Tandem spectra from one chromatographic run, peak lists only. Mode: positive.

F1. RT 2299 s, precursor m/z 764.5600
very strong [over 70%]: 130.159 | strong [30 to 70%]: 115.076, 117.091 | medium [10 to 30%]: 113.060, 133.086, 149.023, 175.133, 285.009, 299.062, 313.273, 355.070, 748.629 | weak [up to 10%]: 109.102, 123.117, 131.163, 157.122, 227.201, 307.263, 314.277, 359.028, 405.214, 704.601

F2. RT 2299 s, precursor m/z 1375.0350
very strong [over 70%]: 313.273, 329.177 | medium [10 to 30%]: 95.086, 113.060, 151.977, 308.142, 310.158, 311.165, 314.277, 330.180, 342.148, 347.188, 385.203, 402.206, 419.117 | weak [up to 10%]: 109.102, 129.971, 131.987, 185.997, 242.060, 256.075, 403.213

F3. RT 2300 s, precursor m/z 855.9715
very strong [over 70%]: 313.273 | strong [30 to 70%]: 314.276, 405.214 | medium [10 to 30%]: 239.237, 241.021, 310.158, 329.177, 387.203, 389.199, 402.215, 403.215, 406.217, 407.210, 461.240, 463.236, 479.251 | weak [up to 10%]: 243.017, 311.163, 385.203, 408.213, 462.243, 481.247

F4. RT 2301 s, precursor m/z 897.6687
very strong [over 70%]: 175.133, 313.273 | strong [30 to 70%]: 133.086, 157.122, 227.200, 233.174, 285.009, 299.061, 355.069 | medium [10 to 30%]: 130.159, 307.263, 329.178, 343.156, 356.069, 359.027, 563.378, 621.419, 679.457, 737.501, 795.545, 878.694, 879.696

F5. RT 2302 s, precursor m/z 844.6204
very strong [over 70%]: 350.257 | strong [30 to 70%]: 231.143, 350.759 | medium [10 to 30%]: 313.273, 351.260, 387.241 | weak [up to 10%]: 175.133, 223.049, 233.174, 313.206, 444.253, 457.260

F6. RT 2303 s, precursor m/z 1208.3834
very strong [over 70%]: 385.203 | strong [30 to 70%]: 266.089, 385.705, 419.118, 475.144 | medium [10 to 30%]: 239.237, 275.094, 313.273, 384.205, 457.133, 493.154, 639.338 | weak [up to 10%]: 265.091, 310.951, 314.277, 384.706, 405.215, 417.123, 420.120, 445.133, 473.149, 476.147

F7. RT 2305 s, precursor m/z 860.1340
very strong [over 70%]: 313.273 | strong [30 to 70%]: 175.133 | medium [10 to 30%]: 123.117, 130.159, 133.086, 157.122, 233.174, 239.237, 285.010, 299.062, 314.277, 325.145, 329.177, 343.157, 355.069, 359.029, 505.334, 621.418, 679.460, 737.502, 795.544 | weak [up to 10%]: 563.376

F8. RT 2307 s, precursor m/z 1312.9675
very strong [over 70%]: 113.060 | strong [30 to 70%]: 105.034, 115.076, 117.091 | medium [10 to 30%]: 95.086, 97.065, 99.081, 133.086, 173.060, 313.273, 329.177, 653.345, 1310.426 | weak [up to 10%]: 95.050, 97.102, 109.102, 114.063, 121.101, 123.117, 167.070, 347.190, 1309.905

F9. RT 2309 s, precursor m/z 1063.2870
very strong [over 70%]: 313.273, 363.940 | strong [30 to 70%]: 337.925, 355.069 | medium [10 to 30%]: 149.023, 157.122, 173.060, 175.133, 239.237, 285.009, 293.898, 299.062, 307.263, 308.142, 309.149, 314.276, 329.178, 356.069, 359.028, 364.946, 504.098, 505.103

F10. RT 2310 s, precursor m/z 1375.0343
very strong [over 70%]: 313.273, 329.177 | strong [30 to 70%]: 310.159, 347.188 | medium [10 to 30%]: 95.086, 113.060, 151.977, 308.142, 311.165, 314.277, 330.180, 342.148, 385.203, 402.206 | weak [up to 10%]: 109.101, 128.963, 129.971, 131.987, 185.997, 358.216, 403.213, 419.117

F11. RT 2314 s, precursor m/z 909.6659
very strong [over 70%]: 313.273 | strong [30 to 70%]: 133.086, 175.133, 285.009, 299.061, 354.209, 355.069, 359.028 | medium [10 to 30%]: 157.122, 227.200, 233.173, 239.237, 259.170, 307.263, 314.276, 328.180, 329.178, 356.070, 357.067, 391.334, 416.295, 592.439

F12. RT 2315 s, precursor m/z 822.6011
very strong [over 70%]: 115.076, 117.091, 313.274, 350.258, 355.070 | strong [30 to 70%]: 133.086, 175.133, 231.143, 285.009, 299.061, 329.177, 350.759, 359.028, 363.173 | medium [10 to 30%]: 149.024, 157.122, 300.063, 307.263, 313.206, 356.070, 363.940, 387.243

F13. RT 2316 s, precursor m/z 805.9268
very strong [over 70%]: 313.273 | strong [30 to 70%]: 175.133, 227.200, 233.174, 285.009, 329.177, 355.069, 363.172 | medium [10 to 30%]: 299.061, 307.108, 307.263, 310.159, 311.165, 314.277, 328.180, 347.188, 356.070, 357.068, 359.028, 401.224, 402.211, 405.215

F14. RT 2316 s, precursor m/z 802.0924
very strong [over 70%]: 115.076, 117.091, 313.273 | strong [30 to 70%]: 113.060, 133.086, 175.133, 227.201, 285.009, 299.061, 355.070 | medium [10 to 30%]: 116.144, 149.023, 157.122, 233.174, 307.263, 310.159, 328.181, 329.177, 356.070, 359.028, 401.224, 413.266

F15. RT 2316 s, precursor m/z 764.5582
very strong [over 70%]: 115.076, 117.091 | strong [30 to 70%]: 113.060, 133.086, 149.023, 175.133, 313.273, 355.070 | medium [10 to 30%]: 109.101, 123.117, 130.159, 157.122, 227.200, 285.009, 299.061, 307.263, 314.277, 329.177, 359.028, 405.214, 407.210, 748.629

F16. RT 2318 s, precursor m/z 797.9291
very strong [over 70%]: 175.133 | strong [30 to 70%]: 227.200, 233.174, 285.009, 299.061, 313.274, 355.069, 359.028, 467.350, 469.165, 621.417, 737.501, 795.544 | medium [10 to 30%]: 185.154, 300.062, 307.263, 356.070, 447.293, 468.352, 505.334, 563.376, 679.461

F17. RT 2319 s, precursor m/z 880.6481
very strong [over 70%]: 419.118 | strong [30 to 70%]: 133.086, 175.133, 266.089, 299.061, 313.274, 355.069, 385.203, 420.120, 475.145 | medium [10 to 30%]: 157.122, 227.200, 285.009, 307.264, 329.177, 359.028, 363.941, 385.705, 457.133, 639.337, 737.503, 853.588

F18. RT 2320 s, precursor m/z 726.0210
very strong [over 70%]: 149.023 | strong [30 to 70%]: 117.091, 171.138, 227.200 | medium [10 to 30%]: 101.060, 113.060, 115.076, 133.086, 150.027, 167.034, 175.133, 228.204 | weak [up to 10%]: 109.102, 157.122, 172.141, 285.009, 299.061, 313.273, 343.156, 354.209, 355.070, 359.028

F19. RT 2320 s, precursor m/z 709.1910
very strong [over 70%]: 354.209, 427.357, 592.439 | strong [30 to 70%]: 149.023, 175.133, 227.200, 285.009, 299.062, 313.273, 355.070 | medium [10 to 30%]: 157.122, 171.138, 233.174, 300.062, 307.263, 309.278, 353.210, 357.262, 359.028, 379.281, 381.113, 428.360

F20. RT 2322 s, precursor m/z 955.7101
very strong [over 70%]: 313.273 | strong [30 to 70%]: 310.159, 329.177 | medium [10 to 30%]: 133.086, 157.122, 175.133, 299.061, 308.141, 311.165, 314.277, 328.181, 347.188, 355.070, 359.028, 402.208, 403.214 | weak [up to 10%]: 149.024, 233.174, 285.009, 342.149, 385.204, 430.218

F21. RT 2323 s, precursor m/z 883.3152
very strong [over 70%]: 233.175 | strong [30 to 70%]: 285.009, 299.061, 313.273, 355.069 | medium [10 to 30%]: 227.201, 234.178, 251.186, 291.217, 307.263, 329.176, 356.069, 359.028, 363.940, 507.434, 553.256, 644.584, 688.609, 732.633, 737.506, 853.590, 864.717

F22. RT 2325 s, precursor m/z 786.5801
very strong [over 70%]: 227.201 | strong [30 to 70%]: 171.138, 175.133, 285.009, 313.273, 355.070, 359.028 | medium [10 to 30%]: 167.034, 172.141, 197.060, 228.204, 233.174, 286.010, 299.061, 307.263, 329.177, 356.071, 357.068, 360.028, 411.307, 455.400, 507.431

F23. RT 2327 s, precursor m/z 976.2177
very strong [over 70%]: 313.273, 355.069, 363.940 | strong [30 to 70%]: 175.133, 285.009, 299.062, 307.263, 356.070, 359.028, 405.215, 407.211 | medium [10 to 30%]: 149.023, 157.122, 173.060, 177.112, 195.084, 227.200, 259.169, 314.277, 357.068, 406.218, 413.265

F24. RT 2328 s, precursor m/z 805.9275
very strong [over 70%]: 175.133, 227.201, 355.070 | strong [30 to 70%]: 233.175, 285.010, 299.062, 307.263, 313.274, 329.177, 356.071, 359.028 | medium [10 to 30%]: 177.112, 228.204, 286.010, 300.063, 309.278, 310.160, 314.277, 357.068, 360.029, 363.173, 795.543

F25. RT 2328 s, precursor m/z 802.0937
very strong [over 70%]: 115.076, 117.091 | strong [30 to 70%]: 113.060, 133.086, 175.133, 227.201, 285.009, 299.062, 313.273, 355.070, 359.028 | medium [10 to 30%]: 149.023, 157.122, 229.107, 233.175, 300.062, 307.263, 329.177, 356.070, 360.028, 413.266, 679.461

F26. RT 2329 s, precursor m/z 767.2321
very strong [over 70%]: 227.200 | strong [30 to 70%]: 171.138, 175.133, 285.009, 299.062, 355.069, 359.028 | medium [10 to 30%]: 197.153, 228.204, 233.175, 264.065, 286.010, 300.063, 307.263, 313.274, 356.070, 357.068, 360.028, 437.192 | weak [up to 10%]: 177.113, 283.262, 748.630

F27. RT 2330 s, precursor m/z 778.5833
very strong [over 70%]: 175.133 | strong [30 to 70%]: 233.175, 285.009, 299.062, 313.274, 355.070, 359.028, 499.390 | medium [10 to 30%]: 211.970, 291.217, 300.062, 307.263, 353.265, 356.070, 357.069, 360.028, 447.291, 505.335, 563.378, 621.420, 679.461, 737.504

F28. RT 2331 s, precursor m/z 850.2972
very strong [over 70%]: 233.174, 299.061, 355.070 | strong [30 to 70%]: 195.084, 227.200, 285.009, 307.263, 313.273, 359.028 | medium [10 to 30%]: 291.216, 300.062, 309.278, 329.177, 356.071, 447.096, 505.333, 521.370, 621.421, 679.461, 737.503, 795.538, 834.667

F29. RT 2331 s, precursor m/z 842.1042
very strong [over 70%]: 117.091, 355.070 | strong [30 to 70%]: 133.086, 149.023, 157.122, 175.133, 227.200, 285.009, 299.061, 307.263, 356.070, 359.028, 621.418, 737.501 | medium [10 to 30%]: 185.153, 233.174, 313.273, 447.292, 505.334, 563.376, 679.461, 795.543

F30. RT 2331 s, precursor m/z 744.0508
very strong [over 70%]: 115.076, 117.091, 227.200 | strong [30 to 70%]: 133.086, 171.138, 175.133, 228.204, 413.266 | medium [10 to 30%]: 113.060, 149.024, 157.122, 172.141, 233.174, 285.009, 299.062, 301.141, 307.263, 313.205, 313.273, 355.069, 359.028, 414.270

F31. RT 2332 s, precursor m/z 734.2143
very strong [over 70%]: 175.133 | strong [30 to 70%]: 157.122, 233.175, 285.009, 299.061, 355.070, 359.028 | medium [10 to 30%]: 227.200, 264.065, 283.263, 286.010, 300.062, 307.263, 313.274, 356.070, 357.068, 360.029, 447.293, 455.398, 563.377, 621.419, 679.459

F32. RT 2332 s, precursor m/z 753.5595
very strong [over 70%]: 175.133 | strong [30 to 70%]: 157.122, 227.200, 233.175, 285.009, 299.061, 355.070, 359.028 | medium [10 to 30%]: 171.138, 185.154, 199.169, 307.263, 313.273, 356.070, 389.250, 425.138, 447.293, 505.335, 563.377, 621.418, 679.461, 737.502

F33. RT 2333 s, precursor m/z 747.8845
very strong [over 70%]: 175.133, 299.062, 355.070 | strong [30 to 70%]: 157.122, 227.201, 233.175, 285.009, 307.263, 313.273, 337.924, 359.028, 363.940 | medium [10 to 30%]: 286.010, 300.062, 301.060, 313.204, 356.070, 357.069, 360.029, 362.138, 457.264, 745.510

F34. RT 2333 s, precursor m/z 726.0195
very strong [over 70%]: 149.023 | strong [30 to 70%]: 101.060, 115.076, 117.091, 133.086, 171.138, 227.200 | medium [10 to 30%]: 109.102, 113.060, 150.027, 157.122, 167.034, 172.141, 175.133, 228.204, 285.009, 299.062, 307.263, 354.209, 355.070, 359.028 | weak [up to 10%]: 233.174

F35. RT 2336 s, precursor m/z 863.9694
very strong [over 70%]: 233.174, 355.069 | strong [30 to 70%]: 285.009, 299.061, 307.263, 356.070, 359.028 | medium [10 to 30%]: 195.084, 227.200, 286.009, 291.216, 300.062, 308.267, 309.278, 313.273, 357.068, 360.029, 363.940, 401.222, 679.463, 737.505, 853.587

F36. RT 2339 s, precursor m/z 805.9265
very strong [over 70%]: 175.133, 227.201, 355.070 | strong [30 to 70%]: 233.175, 285.010, 299.062, 307.263, 313.274, 356.070, 359.028 | medium [10 to 30%]: 177.112, 184.073, 228.204, 282.279, 286.009, 300.062, 309.279, 323.258, 329.177, 357.068, 360.028, 361.026

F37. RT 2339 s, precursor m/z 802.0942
very strong [over 70%]: 115.076, 117.091 | strong [30 to 70%]: 113.060, 133.086, 175.133, 227.201, 285.010, 299.062, 355.070, 359.028 | medium [10 to 30%]: 149.023, 157.122, 233.174, 307.263, 313.273, 323.150, 356.070, 360.029, 411.307, 413.266, 679.460, 795.542

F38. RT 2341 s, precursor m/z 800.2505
very strong [over 70%]: 175.133 | strong [30 to 70%]: 233.174, 285.009, 299.062, 355.070, 359.028 | medium [10 to 30%]: 185.154, 227.201, 300.062, 307.263, 313.273, 356.071, 360.029, 411.309, 447.293, 499.398, 505.335, 563.378, 621.419, 679.461, 737.501, 795.544

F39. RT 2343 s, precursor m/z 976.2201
very strong [over 70%]: 285.009, 355.069 | strong [30 to 70%]: 175.133, 313.274, 356.071, 359.028, 363.940, 413.266 | medium [10 to 30%]: 149.023, 157.122, 173.060, 177.113, 227.200, 286.010, 299.061, 301.140, 303.019, 307.262, 314.277, 357.068, 405.215, 407.210

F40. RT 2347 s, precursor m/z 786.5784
very strong [over 70%]: 175.133, 227.200, 355.070 | strong [30 to 70%]: 171.138, 233.175, 285.009, 299.062, 307.263, 356.070, 359.028 | medium [10 to 30%]: 167.034, 197.060, 228.204, 264.065, 313.274, 357.069, 360.028, 411.307, 505.334, 507.432, 679.460, 737.501

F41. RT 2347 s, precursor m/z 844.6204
very strong [over 70%]: 175.133, 282.279, 355.070 | strong [30 to 70%]: 233.175, 265.252, 285.009, 299.061, 307.263, 356.071, 359.028 | medium [10 to 30%]: 227.201, 247.242, 286.010, 313.273, 357.068, 360.028, 416.148, 447.291, 498.394, 517.177, 621.418, 737.503

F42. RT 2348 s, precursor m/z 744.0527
very strong [over 70%]: 115.076, 117.091 | strong [30 to 70%]: 175.133, 227.200 | medium [10 to 30%]: 113.060, 133.086, 157.122, 171.138, 228.204, 233.175, 285.009, 299.061, 355.070, 359.028, 413.266 | weak [up to 10%]: 103.076, 108.086, 109.102, 118.095, 167.056, 300.062, 307.263

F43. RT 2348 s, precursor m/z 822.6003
very strong [over 70%]: 115.076, 117.091, 355.070 | strong [30 to 70%]: 133.086, 175.133, 285.009, 299.061, 307.263, 359.028 | medium [10 to 30%]: 149.024, 157.122, 199.169, 227.201, 283.263, 286.009, 309.278, 354.209, 356.071, 357.068, 360.029, 363.940, 820.619

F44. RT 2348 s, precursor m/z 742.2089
very strong [over 70%]: 227.201 | strong [30 to 70%]: 171.138, 175.133, 299.062 | medium [10 to 30%]: 157.122, 172.141, 228.204, 233.175, 285.009, 300.062, 355.069, 359.028, 413.266 | weak [up to 10%]: 167.056, 307.263, 354.209, 356.070, 360.029, 563.376, 621.419, 679.462, 737.503

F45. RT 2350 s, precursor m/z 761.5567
very strong [over 70%]: 175.133, 227.201 | strong [30 to 70%]: 233.175, 285.009, 299.062, 355.070, 359.028 | medium [10 to 30%]: 157.122, 228.204, 264.065, 307.263, 313.273, 329.177, 354.209, 356.070, 360.029, 447.293, 505.335, 563.377, 621.419, 679.460, 737.502

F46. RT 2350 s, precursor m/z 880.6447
very strong [over 70%]: 133.086, 175.133, 299.062, 307.263, 355.069, 359.029, 363.941 | strong [30 to 70%]: 157.122, 227.200, 233.175, 285.009, 300.063, 337.925, 644.581, 688.608, 732.635, 776.660, 864.712 | medium [10 to 30%]: 354.209, 356.071, 360.028, 878.668

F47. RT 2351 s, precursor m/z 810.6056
very strong [over 70%]: 115.076, 117.091 | strong [30 to 70%]: 133.086, 157.122, 175.133, 197.154, 227.201 | medium [10 to 30%]: 113.060, 149.023, 233.175, 285.010, 299.062, 307.263, 355.070, 359.028 | weak [up to 10%]: 119.086, 159.138, 171.138, 228.204, 309.278, 356.070, 360.029

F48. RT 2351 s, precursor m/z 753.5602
very strong [over 70%]: 175.133 | strong [30 to 70%]: 157.122, 227.201, 233.175, 285.009, 355.070, 359.028, 447.292, 563.376, 621.419, 679.459, 737.502 | medium [10 to 30%]: 185.154, 199.169, 291.216, 299.062, 307.263, 354.210, 356.070, 389.250, 425.137, 505.335

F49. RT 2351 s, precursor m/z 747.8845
very strong [over 70%]: 175.133, 227.200 | strong [30 to 70%]: 157.122, 233.174, 285.009, 299.061, 307.263, 337.924, 355.069, 359.028, 363.940 | medium [10 to 30%]: 197.153, 283.974, 286.010, 300.062, 313.273, 356.070, 360.028, 361.027, 457.265, 467.349, 745.507

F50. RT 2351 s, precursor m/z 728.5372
very strong [over 70%]: 175.133 | strong [30 to 70%]: 157.122, 227.201, 233.175, 285.010, 299.062, 301.141, 307.263, 355.070, 359.028, 399.251 | medium [10 to 30%]: 199.169, 255.232, 264.065, 286.010, 354.209, 356.070, 360.029, 505.334, 563.376, 621.417, 679.461

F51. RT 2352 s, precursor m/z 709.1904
very strong [over 70%]: 175.133, 354.209 | strong [30 to 70%]: 157.122, 233.175, 355.069, 592.439 | medium [10 to 30%]: 149.023, 171.138, 227.200, 264.065, 285.010, 291.217, 299.062, 304.096, 307.263, 313.273, 340.321, 353.211, 356.070, 359.028, 362.138, 679.461

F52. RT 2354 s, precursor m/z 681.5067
very strong [over 70%]: 227.200, 233.175 | strong [30 to 70%]: 353.266, 457.264 | medium [10 to 30%]: 195.084, 228.204, 234.178, 291.216, 299.062, 301.141, 355.069, 359.028, 389.161, 399.251, 416.147, 447.292, 456.257, 484.171, 505.334, 563.376, 621.418, 679.461

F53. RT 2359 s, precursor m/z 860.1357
very strong [over 70%]: 133.086, 175.133 | strong [30 to 70%]: 157.122, 233.175, 285.009, 299.062, 307.263, 311.294, 355.070, 359.028, 853.586 | medium [10 to 30%]: 149.023, 259.169, 353.211, 356.069, 360.028, 361.027, 447.291, 563.376, 621.417, 679.462, 795.543

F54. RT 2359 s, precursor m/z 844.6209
very strong [over 70%]: 175.133, 355.069, 359.028 | strong [30 to 70%]: 233.175, 285.009, 299.061, 307.263, 356.070, 561.167 | medium [10 to 30%]: 227.200, 282.279, 286.009, 357.068, 360.028, 389.249, 416.146, 447.293, 505.337, 517.179, 621.419, 679.463, 737.500

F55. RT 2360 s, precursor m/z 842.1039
very strong [over 70%]: 117.091, 133.086, 175.133, 355.069 | strong [30 to 70%]: 149.023, 157.122, 285.009, 299.061, 307.263, 359.028, 447.292, 505.334, 517.178, 563.375, 621.418, 679.460, 737.502, 795.542 | medium [10 to 30%]: 233.174, 356.070, 389.251, 561.166

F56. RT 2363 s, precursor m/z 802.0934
very strong [over 70%]: 115.076, 117.091, 227.201 | strong [30 to 70%]: 113.060, 133.086, 157.122, 175.133, 285.010, 299.062, 307.263, 355.070, 359.028 | medium [10 to 30%]: 116.144, 149.023, 233.174, 356.071, 360.029, 413.266, 447.292, 679.458, 737.501, 795.545

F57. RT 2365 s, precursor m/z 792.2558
very strong [over 70%]: 175.133, 355.070, 363.940 | strong [30 to 70%]: 227.200, 233.175, 285.009, 307.263, 359.028, 776.662 | medium [10 to 30%]: 197.154, 299.061, 337.925, 356.070, 357.068, 360.028, 447.292, 505.335, 512.502, 563.377, 621.418, 679.461, 737.500

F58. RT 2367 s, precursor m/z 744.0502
very strong [over 70%]: 115.076, 117.091 | strong [30 to 70%]: 133.086, 175.133, 227.201 | medium [10 to 30%]: 113.060, 149.024, 157.122, 167.056, 171.138, 285.009, 299.062, 355.070, 359.028 | weak [up to 10%]: 103.076, 105.034, 108.086, 228.204, 233.174, 300.062, 307.263, 360.029

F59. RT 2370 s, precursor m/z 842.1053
very strong [over 70%]: 117.091, 133.086, 175.133, 355.070, 359.028 | strong [30 to 70%]: 149.023, 157.122, 285.009, 299.061, 307.263, 447.293, 505.334, 517.178, 563.376, 621.419, 679.461, 737.502, 795.544 | medium [10 to 30%]: 233.175, 255.232, 356.071, 389.251

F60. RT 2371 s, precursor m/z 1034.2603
very strong [over 70%]: 171.138, 255.232, 355.070, 511.219 | strong [30 to 70%]: 227.201, 285.010, 359.028, 411.141, 706.303 | medium [10 to 30%]: 149.024, 173.059, 175.133, 195.083, 199.169, 256.235, 299.062, 307.263, 356.069, 389.161, 430.215, 457.266, 484.172

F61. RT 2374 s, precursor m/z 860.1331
very strong [over 70%]: 133.086, 175.133, 359.028 | strong [30 to 70%]: 157.122, 227.201, 233.175, 285.009, 299.061, 307.263, 311.294, 355.070, 737.503, 795.542 | medium [10 to 30%]: 149.023, 259.170, 360.029, 361.026, 416.147, 505.334, 563.376, 679.459, 853.584

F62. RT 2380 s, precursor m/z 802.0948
very strong [over 70%]: 115.076, 117.091 | strong [30 to 70%]: 113.060, 133.086, 149.023, 157.122, 175.133, 227.200, 285.010, 307.263, 355.070, 359.028 | medium [10 to 30%]: 116.144, 167.056, 233.174, 299.061, 356.069, 360.029, 413.266, 416.147, 737.502, 795.543

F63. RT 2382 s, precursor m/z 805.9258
very strong [over 70%]: 175.133, 227.200, 299.062, 307.263, 355.070, 359.028 | strong [30 to 70%]: 233.174, 285.009 | medium [10 to 30%]: 177.112, 184.073, 228.204, 264.065, 300.062, 308.266, 323.257, 356.070, 357.069, 360.028, 361.026, 413.268, 416.147, 679.459

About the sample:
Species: Theonella swinhoei
Instrument: Q Exactive
Study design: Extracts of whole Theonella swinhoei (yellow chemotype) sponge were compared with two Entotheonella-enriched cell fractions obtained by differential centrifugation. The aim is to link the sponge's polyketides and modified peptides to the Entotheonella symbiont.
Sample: strain: yellow chemotype
Project: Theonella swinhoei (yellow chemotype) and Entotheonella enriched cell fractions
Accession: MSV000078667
